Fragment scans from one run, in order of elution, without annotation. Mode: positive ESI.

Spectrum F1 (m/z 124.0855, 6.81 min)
mass_to_charge: [85.4020, 124.0860]
relInt: [2, 100]

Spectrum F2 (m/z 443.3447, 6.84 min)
mass_to_charge: [142.9462, 143.0655, 155.1051, 213.1619, 214.1193, 214.1476, 230.2073, 245.2254, 272.2590, 276.0391, 283.2193, 317.1984, 328.2015, 338.3046, 339.2635, 346.1990, 382.3151, 388.3307, 397.1953, 413.3426, 418.1416, 425.3487, 427.3277, 441.1982, 441.7087]
relInt: [59, 67, 85, 56, 78, 75, 18, 29, 55, 69, 66, 100, 66, 93, 59, 22, 44, 56, 71, 73, 26, 53, 56, 47, 30]

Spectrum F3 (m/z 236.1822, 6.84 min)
mass_to_charge: [86.0960, 87.0946, 193.1585, 220.1507]
relInt: [100, 42, 43, 48]

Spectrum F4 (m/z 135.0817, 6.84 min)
mass_to_charge: [134.1173, 135.0802, 135.2948]
relInt: [29, 100, 5]

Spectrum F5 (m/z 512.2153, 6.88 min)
mass_to_charge: [80.9463, 212.0539, 215.1000, 239.1718, 241.0556, 262.1636, 277.2086, 307.1808, 329.2728, 391.1439, 435.3250, 479.3544, 494.4270, 509.3833, 510.2995, 512.2123]
relInt: [13, 7, 9, 6, 7, 7, 14, 2, 4, 8, 6, 6, 9, 5, 9, 100]

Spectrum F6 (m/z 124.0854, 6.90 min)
mass_to_charge: [124.0381, 124.0857]
relInt: [18, 100]

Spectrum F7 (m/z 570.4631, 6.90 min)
mass_to_charge: [89.0555, 100.1223, 133.0901, 175.1297, 199.0910, 221.0728, 221.1376, 227.2359, 231.1467, 252.1877, 265.1645, 271.2645, 281.2393, 289.1403, 315.2899, 319.1898, 343.1443, 385.3079, 421.2546, 434.9807, 466.3862, 485.2827, 505.4215, 510.4270, 524.1954, 547.3289, 553.4442, 554.4320, 555.4285, 561.3556, 568.3444, 568.4654, 570.4567]
relInt: [18, 6, 6, 7, 6, 7, 8, 6, 8, 7, 5, 14, 7, 4, 6, 6, 6, 5, 3, 3, 6, 4, 7, 3, 6, 6, 15, 3, 3, 2, 4, 5, 100]

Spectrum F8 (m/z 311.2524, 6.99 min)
mass_to_charge: [109.0989, 125.1007, 167.0881, 179.1446, 235.2071, 237.1126, 241.1185, 241.1981, 255.1073, 268.1069, 292.1017, 294.2852]
relInt: [67, 97, 97, 68, 65, 75, 81, 67, 100, 67, 38, 59]

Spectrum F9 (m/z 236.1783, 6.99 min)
mass_to_charge: [86.0960, 87.0963, 154.9288, 160.0711, 220.1358]
relInt: [100, 33, 24, 35, 26]

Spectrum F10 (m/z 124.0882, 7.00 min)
mass_to_charge: [96.0569, 124.0862]
relInt: [4, 100]

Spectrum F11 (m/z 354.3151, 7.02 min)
mass_to_charge: [97.0965, 113.0766, 117.0719, 131.0905, 147.0887, 159.1257, 205.1664, 218.9193, 219.1633, 269.0281, 273.2280, 277.1588, 289.2585, 290.2800, 294.3008, 303.2720, 311.2096, 313.2923, 314.2933, 315.3003, 328.1131, 329.2902, 331.3022, 332.3007, 333.3097, 335.2924, 337.2660, 349.3251, 352.2076, 352.3316, 354.3175]
relInt: [7, 4, 7, 7, 6, 6, 3, 4, 5, 5, 4, 4, 3, 4, 4, 4, 4, 27, 8, 4, 5, 4, 96, 30, 8, 5, 4, 5, 4, 4, 100]

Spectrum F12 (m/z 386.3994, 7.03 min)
mass_to_charge: [123.0793, 132.1000, 139.0721, 165.9244, 236.1236, 273.0316, 279.2306, 302.9426, 338.3722, 339.0867, 350.2760, 366.3332, 367.3970, 368.3353, 368.3879, 369.4020, 377.8525, 384.2167, 384.8273, 386.3948]
relInt: [15, 8, 7, 16, 15, 13, 9, 16, 8, 10, 5, 8, 14, 4, 24, 10, 6, 8, 8, 100]

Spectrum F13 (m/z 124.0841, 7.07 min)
mass_to_charge: [123.0909, 124.0373, 124.0868, 124.3824]
relInt: [3, 28, 100, 1]

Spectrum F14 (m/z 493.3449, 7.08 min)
mass_to_charge: [81.0304, 125.0953, 128.0824, 134.0889, 159.1166, 185.1140, 210.1456, 213.1553, 235.9738, 238.1082, 262.9792, 287.1465, 311.2536, 315.2990, 319.1862, 338.2133, 339.7704, 345.2083, 347.2495, 351.2973, 392.2716, 407.1797, 474.3420, 476.2955, 491.3340, 493.3474]
relInt: [31, 31, 21, 20, 23, 20, 16, 20, 22, 17, 24, 19, 23, 26, 25, 18, 4, 16, 5, 7, 13, 15, 14, 21, 23, 100]

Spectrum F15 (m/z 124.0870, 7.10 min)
mass_to_charge: [123.0903, 123.9656, 124.0354, 124.0870]
relInt: [10, 5, 26, 100]

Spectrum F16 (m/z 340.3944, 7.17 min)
mass_to_charge: [154.0990, 184.0785, 253.1552, 334.2006, 340.3936]
relInt: [7, 12, 10, 11, 100]

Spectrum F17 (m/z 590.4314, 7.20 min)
mass_to_charge: [117.0953, 133.0840, 137.1268, 161.0210, 173.1221, 177.1179, 189.1059, 211.0412, 211.1015, 221.1432, 261.2163, 284.1793, 317.1623, 319.2218, 321.1143, 321.2399, 331.0102, 336.2101, 353.2043, 372.2345, 394.3533, 397.1298, 411.3594, 412.3656, 413.2643, 413.3647, 418.3340, 429.2786, 429.3695, 465.3546, 475.2011, 489.2526, 549.2883, 570.4540, 587.3520, 590.4302]
relInt: [3, 3, 4, 4, 5, 4, 3, 2, 3, 4, 3, 2, 3, 2, 3, 3, 3, 3, 3, 3, 2, 3, 56, 20, 4, 5, 3, 3, 5, 3, 2, 3, 3, 3, 3, 100]

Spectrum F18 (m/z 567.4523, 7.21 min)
mass_to_charge: [89.0587, 118.0685, 133.0837, 140.0585, 157.1177, 177.1162, 178.1087, 178.9950, 185.1383, 206.1374, 217.1969, 221.1419, 222.0057, 241.1069, 266.2523, 269.1873, 282.2809, 283.2686, 286.2855, 291.2080, 299.2016, 310.3161, 329.3023, 330.3090, 347.1525, 371.2337, 383.2921, 436.3034, 503.3164, 509.2961, 529.3442, 535.3995, 547.2802, 551.4468, 565.3698, 567.4476]
relInt: [40, 17, 34, 12, 13, 33, 10, 11, 13, 17, 21, 26, 12, 8, 10, 8, 11, 19, 10, 20, 16, 11, 12, 9, 11, 12, 11, 10, 9, 11, 13, 10, 11, 9, 9, 100]

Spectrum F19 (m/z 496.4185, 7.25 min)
mass_to_charge: [89.0597, 99.0751, 111.1210, 133.0858, 139.1474, 155.0997, 171.1008, 177.1156, 184.1432, 195.1276, 221.1354, 283.1784, 284.1898, 285.2919, 348.9929, 426.2735, 435.3863, 436.3784, 479.3337, 479.3969, 480.4021, 481.4234, 493.0851, 494.5760, 496.4179]
relInt: [7, 6, 5, 7, 3, 6, 6, 9, 4, 8, 6, 7, 5, 5, 7, 4, 4, 4, 3, 100, 31, 6, 5, 4, 51]

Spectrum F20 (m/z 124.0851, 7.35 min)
mass_to_charge: [98.9664, 124.0872]
relInt: [3, 100]

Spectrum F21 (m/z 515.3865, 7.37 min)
mass_to_charge: [126.0833, 127.1128, 151.1142, 225.1232, 237.1035, 238.9680, 245.1424, 261.1425, 263.2387, 273.1850, 277.1849, 289.1865, 295.1105, 304.2184, 314.2230, 327.2704, 346.7904, 355.2599, 419.2299, 482.3572, 496.4046, 513.3524]
relInt: [68, 100, 62, 65, 93, 87, 72, 85, 48, 79, 90, 48, 63, 79, 58, 76, 51, 51, 48, 73, 75, 76]

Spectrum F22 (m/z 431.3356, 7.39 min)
mass_to_charge: [85.0300, 109.0650, 111.0418, 133.0820, 139.9859, 177.0899, 177.1145, 227.0856, 253.2942, 264.0255, 267.2763, 301.2520, 364.2832, 378.3148, 397.3340, 409.2918, 411.4316, 413.3254, 414.3204, 429.3775]
relInt: [20, 21, 21, 17, 15, 24, 10, 22, 14, 18, 22, 15, 17, 5, 10, 31, 12, 100, 34, 18]

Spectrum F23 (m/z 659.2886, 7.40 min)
mass_to_charge: [89.0596, 99.0802, 105.0688, 117.0920, 157.1174, 175.1340, 178.1151, 213.1581, 215.1397, 235.1546, 239.1463, 291.1862, 291.2180, 307.1920, 317.1789, 342.2039, 348.1565, 363.1797, 391.1680, 413.0993, 417.2765, 444.3066, 491.2397, 511.2733, 514.4745, 539.4017, 543.3245, 545.2230, 583.2626, 588.3402, 607.4917, 637.3358, 639.3125, 641.3178, 656.0175, 659.2876]
relInt: [11, 6, 8, 10, 9, 6, 7, 7, 10, 7, 6, 10, 8, 9, 8, 7, 6, 8, 7, 8, 9, 7, 7, 7, 8, 6, 9, 6, 6, 9, 8, 6, 7, 7, 9, 100]

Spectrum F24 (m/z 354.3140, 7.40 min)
mass_to_charge: [94.9201, 95.0205, 99.0596, 100.0712, 101.0443, 111.0655, 113.0788, 114.0779, 117.0731, 129.0735, 131.0879, 140.1487, 141.1092, 147.0885, 167.1110, 169.1478, 171.0848, 176.1089, 192.1247, 201.1660, 213.1408, 214.0901, 219.1723, 221.2466, 234.1362, 280.2580, 290.2559, 295.2769, 313.1687, 313.2884, 314.2969, 331.3017, 332.3012, 333.3221, 335.1023, 349.3105]
relInt: [5, 6, 6, 4, 7, 8, 6, 6, 9, 5, 5, 5, 5, 4, 5, 4, 5, 5, 5, 4, 5, 3, 5, 5, 4, 5, 4, 5, 3, 30, 10, 100, 33, 5, 8, 23]

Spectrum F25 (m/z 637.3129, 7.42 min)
mass_to_charge: [95.0879, 107.0689, 117.0923, 118.0942, 119.0983, 161.1133, 161.1315, 168.0431, 175.1320, 177.1140, 197.1275, 203.1854, 239.0419, 283.1000, 283.1689, 291.2269, 296.1125, 303.2414, 331.1745, 337.0256, 338.0245, 379.1528, 393.0824, 409.1758, 425.3090, 436.3487, 467.1490, 469.1116, 469.3349, 495.3546, 519.2509, 525.1663, 581.2405, 582.2495, 591.3607, 637.3058]
relInt: [7, 6, 6, 8, 6, 5, 6, 8, 6, 7, 6, 5, 11, 8, 9, 8, 5, 6, 7, 37, 11, 8, 16, 8, 5, 8, 5, 13, 5, 6, 6, 12, 55, 23, 7, 100]

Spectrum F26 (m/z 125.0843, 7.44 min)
mass_to_charge: [124.0347, 124.0857, 124.8547, 125.0335, 125.0719, 125.0889]
relInt: [8, 100, 2, 4, 22, 20]

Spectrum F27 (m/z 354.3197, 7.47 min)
mass_to_charge: [83.0903, 111.1185, 117.0715, 129.0410, 131.0886, 132.0880, 147.0869, 149.1017, 153.1176, 168.1159, 169.1404, 196.2195, 205.1556, 228.0975, 231.1407, 254.8773, 261.2337, 290.9805, 295.2802, 301.2859, 311.2642, 313.2911, 314.2894, 331.3011, 332.3037, 333.3004, 349.3172, 350.3217, 351.3203, 354.3201]
relInt: [10, 9, 6, 11, 6, 5, 11, 5, 11, 4, 10, 9, 7, 4, 5, 7, 5, 6, 5, 5, 6, 38, 6, 100, 20, 3, 10, 12, 4, 99]

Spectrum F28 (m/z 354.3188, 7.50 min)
mass_to_charge: [108.0561, 115.0054, 117.0686, 131.0857, 135.0797, 147.0847, 148.0847, 160.1181, 179.1479, 237.2076, 252.1363, 266.0934, 293.2654, 295.2728, 311.2826, 313.2956, 314.2860, 331.3002, 332.3062, 349.3105, 354.3163]
relInt: [3, 3, 8, 4, 4, 3, 4, 3, 5, 4, 6, 3, 3, 6, 3, 17, 6, 100, 20, 8, 78]

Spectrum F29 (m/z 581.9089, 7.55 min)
mass_to_charge: [89.0615, 90.0627, 117.0907, 127.1486, 133.0875, 141.1600, 166.0991, 177.1129, 178.1229, 194.1331, 221.1460, 233.1469, 239.1483, 283.1849, 283.2602, 289.1591, 303.1415, 313.3139, 333.1894, 371.2412, 386.3139, 415.2584, 421.2411, 459.2843, 463.2628, 487.3287, 571.4146, 573.4028, 574.9181, 579.4225, 581.9011]
relInt: [38, 15, 35, 12, 83, 13, 15, 100, 17, 12, 19, 13, 22, 14, 13, 17, 12, 21, 24, 13, 14, 17, 24, 12, 16, 13, 23, 15, 14, 19, 68]

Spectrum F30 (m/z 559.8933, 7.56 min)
mass_to_charge: [89.0595, 124.0815, 133.0862, 156.1824, 166.0927, 177.1110, 178.1126, 210.1174, 221.1400, 225.2581, 254.1368, 276.1563, 283.1743, 289.1640, 305.1468, 309.2312, 313.3059, 331.1633, 333.1908, 344.2548, 357.3267, 377.2102, 401.3582, 439.2566, 525.2894, 549.4041, 551.3753, 551.8926, 559.8900]
relInt: [76, 18, 95, 26, 27, 82, 25, 24, 45, 34, 45, 24, 37, 24, 22, 19, 20, 21, 36, 34, 31, 40, 21, 26, 41, 36, 100, 36, 58]

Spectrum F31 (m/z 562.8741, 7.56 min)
mass_to_charge: [89.0659, 133.0853, 134.0878, 139.1523, 166.0914, 177.1103, 199.1234, 222.1387, 232.1285, 261.1389, 269.2851, 283.1786, 287.1454, 313.3084, 314.3090, 344.2536, 357.3314, 377.2164, 410.2874, 421.2412, 485.3557, 551.8809, 552.8871, 559.4239, 559.8911, 560.3961, 560.4298, 560.5131, 560.9168, 562.8750]
relInt: [12, 43, 14, 11, 20, 59, 10, 12, 11, 13, 12, 14, 11, 12, 12, 20, 12, 13, 12, 14, 12, 22, 11, 11, 32, 19, 21, 10, 12, 100]

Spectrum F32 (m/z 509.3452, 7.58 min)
mass_to_charge: [89.0641, 90.0503, 117.0940, 133.0848, 147.0837, 177.1105, 177.1254, 195.1284, 201.1573, 209.0786, 215.0968, 221.1324, 225.2625, 239.1415, 265.1559, 266.1591, 283.1712, 315.1870, 317.2698, 319.1401, 331.2187, 339.2867, 357.1784, 365.2262, 379.1843, 420.3749, 421.2338, 441.3071, 449.3990, 464.2501, 484.8293, 493.4128, 494.4108, 495.4071, 507.3542, 509.3473]
relInt: [11, 9, 10, 6, 5, 8, 6, 6, 7, 7, 6, 6, 5, 5, 6, 3, 8, 6, 6, 3, 7, 4, 5, 8, 7, 4, 5, 9, 5, 5, 6, 36, 20, 7, 10, 100]

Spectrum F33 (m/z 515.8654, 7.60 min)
mass_to_charge: [85.1026, 87.0450, 89.0582, 113.1390, 118.0701, 133.0845, 141.1566, 175.0995, 177.1131, 188.1056, 194.1396, 207.2105, 221.1357, 225.2532, 243.1153, 270.2890, 276.1626, 283.1750, 285.1949, 287.0528, 298.1840, 300.2290, 313.3119, 333.1941, 334.1847, 372.8196, 378.2304, 384.7361, 391.2135, 395.2337, 464.2639, 479.4141, 481.3772, 482.2612]
relInt: [25, 23, 100, 35, 20, 39, 22, 25, 86, 44, 25, 28, 28, 23, 26, 22, 20, 46, 25, 19, 23, 28, 80, 28, 19, 30, 25, 24, 33, 20, 24, 25, 23, 26]

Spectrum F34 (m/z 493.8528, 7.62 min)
mass_to_charge: [89.0630, 97.0946, 111.1188, 133.0848, 141.1669, 143.1051, 155.1798, 173.0802, 177.1152, 183.2147, 195.1263, 210.1132, 221.1417, 225.2562, 243.1033, 254.1450, 270.2913, 289.1619, 301.1783, 313.3036, 322.7414, 333.1880, 337.2974, 370.7281, 371.2364, 374.2323, 378.3357, 437.2357, 455.3376, 480.4448, 481.2627, 485.3379, 485.3836, 486.3350, 491.3280, 493.8503]
relInt: [21, 27, 18, 100, 20, 25, 24, 24, 72, 35, 18, 19, 82, 42, 20, 53, 19, 20, 19, 18, 20, 56, 20, 21, 25, 21, 20, 22, 34, 34, 38, 51, 35, 31, 26, 43]

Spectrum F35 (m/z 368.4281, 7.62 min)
mass_to_charge: [198.1521, 227.1610, 269.1316, 303.9111, 309.1678, 351.2849, 353.2841]
relInt: [55, 42, 94, 100, 82, 54, 59]

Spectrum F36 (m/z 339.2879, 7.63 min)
mass_to_charge: [142.1192, 221.1826, 225.1597, 234.9919, 281.1412, 296.1426, 337.1695, 339.2848]
relInt: [6, 6, 5, 5, 5, 7, 2, 100]

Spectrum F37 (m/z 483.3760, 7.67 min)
mass_to_charge: [95.0828, 97.0981, 125.0969, 127.1461, 153.0504, 179.1911, 182.0831, 183.0951, 193.1198, 211.1378, 221.2293, 227.1171, 231.1672, 239.2353, 267.1295, 275.1600, 277.1914, 283.1719, 299.1396, 299.2859, 358.3407, 436.3468, 465.3389, 467.3567, 481.2782, 481.3523, 481.3968, 483.3743]
relInt: [8, 8, 4, 8, 9, 6, 5, 8, 9, 7, 7, 8, 5, 10, 9, 13, 11, 8, 13, 9, 5, 8, 8, 13, 9, 32, 3, 100]

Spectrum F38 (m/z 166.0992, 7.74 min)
mass_to_charge: [124.0870, 166.0978]
relInt: [32, 100]

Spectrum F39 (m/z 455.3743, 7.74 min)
mass_to_charge: [85.0993, 97.1031, 125.0991, 181.0847, 203.1404, 225.0630, 247.1743, 371.2058, 413.3432, 422.3849, 435.3796, 437.3359, 437.7050, 453.3584]
relInt: [66, 76, 100, 39, 24, 61, 71, 52, 13, 49, 71, 55, 42, 44]

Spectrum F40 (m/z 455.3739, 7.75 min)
mass_to_charge: [95.0848, 125.0955, 130.0610, 155.1873, 198.1937, 208.0340, 233.1456, 257.2177, 277.2505, 329.1275, 367.2556, 392.9697, 393.1971, 427.3558, 437.3715, 440.3926, 455.3788]
relInt: [15, 49, 16, 27, 24, 16, 29, 15, 17, 13, 9, 11, 16, 15, 23, 15, 100]

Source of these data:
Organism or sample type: Homo sapiens
MS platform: maXis
Study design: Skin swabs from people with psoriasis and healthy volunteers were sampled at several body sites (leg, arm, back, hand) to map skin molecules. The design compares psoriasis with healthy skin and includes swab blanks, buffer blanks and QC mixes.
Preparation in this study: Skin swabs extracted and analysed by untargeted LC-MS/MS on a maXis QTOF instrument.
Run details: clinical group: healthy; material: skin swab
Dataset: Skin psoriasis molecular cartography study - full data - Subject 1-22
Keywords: Skin, Psoriasis
